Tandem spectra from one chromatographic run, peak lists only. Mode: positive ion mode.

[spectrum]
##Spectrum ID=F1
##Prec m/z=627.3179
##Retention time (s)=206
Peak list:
542.0062 -> 0.087
569.3166 -> 0.098
624.0328 -> 0.358
625.0313 -> 0.052
627.3193 -> 1.000

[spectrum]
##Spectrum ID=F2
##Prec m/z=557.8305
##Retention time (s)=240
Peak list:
133.0844 -> 0.984
144.0747 -> 0.842
177.1134 -> 1.000

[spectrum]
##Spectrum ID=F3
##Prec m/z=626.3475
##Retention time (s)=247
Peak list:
89.0593 -> 0.021
476.9997 -> 0.029
479.0067 -> 0.027
540.0033 -> 0.025
541.0074 -> 0.097
542.0048 -> 0.024
622.0316 -> 0.037
623.0325 -> 1.000
624.0325 -> 0.265
626.3463 -> 0.202

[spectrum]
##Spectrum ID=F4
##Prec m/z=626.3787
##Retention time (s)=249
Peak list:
394.9693 -> 0.021
415.9695 -> 0.022
456.9951 -> 0.031
477.9939 -> 0.042
478.9941 -> 0.037
540.0020 -> 0.023
541.0113 -> 0.107
559.0239 -> 0.039
622.0276 -> 0.049
623.0331 -> 1.000
624.0326 -> 0.252

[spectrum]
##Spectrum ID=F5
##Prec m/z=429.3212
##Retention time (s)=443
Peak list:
339.2221 -> 0.048
355.2096 -> 0.065
371.1907 -> 0.101
373.2301 -> 0.055
429.3198 -> 1.000

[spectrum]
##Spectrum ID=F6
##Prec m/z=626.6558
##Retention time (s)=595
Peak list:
332.9484 -> 0.054
476.9982 -> 0.057
477.9904 -> 0.052
478.9994 -> 0.083
540.0093 -> 0.078
541.0051 -> 0.176
541.9963 -> 0.060
622.0340 -> 0.062
623.0319 -> 1.000
624.0365 -> 0.764
625.0291 -> 0.075

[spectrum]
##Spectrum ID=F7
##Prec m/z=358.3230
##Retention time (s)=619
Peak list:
203.1427 -> 0.141
205.1595 -> 0.112
217.1582 -> 0.074
219.1741 -> 1.000
220.1779 -> 0.208
233.1899 -> 0.075
273.2238 -> 0.226
274.2213 -> 0.045
328.8212 -> 0.071
343.2907 -> 0.099
358.3220 -> 0.055

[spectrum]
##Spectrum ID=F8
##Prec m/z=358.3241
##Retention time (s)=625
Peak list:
161.0959 -> 0.046
163.1101 -> 0.038
203.1438 -> 0.137
205.1561 -> 0.042
217.1592 -> 0.037
219.1745 -> 1.000
220.1782 -> 0.133
221.1803 -> 0.024
273.2227 -> 0.146
274.2262 -> 0.022
343.2995 -> 0.134
344.3009 -> 0.033

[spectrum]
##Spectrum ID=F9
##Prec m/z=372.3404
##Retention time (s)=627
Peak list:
173.1362 -> 0.045
175.1132 -> 0.041
217.1582 -> 0.226
218.1609 -> 0.050
233.1894 -> 1.000
234.1945 -> 0.121

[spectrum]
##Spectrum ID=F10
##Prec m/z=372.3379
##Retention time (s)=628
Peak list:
173.1297 -> 0.046
177.1288 -> 0.040
217.1591 -> 0.357
218.1594 -> 0.038
232.1795 -> 0.039
233.1894 -> 1.000
234.1952 -> 0.168

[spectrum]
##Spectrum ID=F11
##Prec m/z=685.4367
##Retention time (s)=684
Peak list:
158.9652 -> 0.031
685.4373 -> 1.000

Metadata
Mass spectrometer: impact
Sample: run type: blank; method: C18 RP-UHPLC, Bruker Maxis Impact, positive mode LC-MS/MS
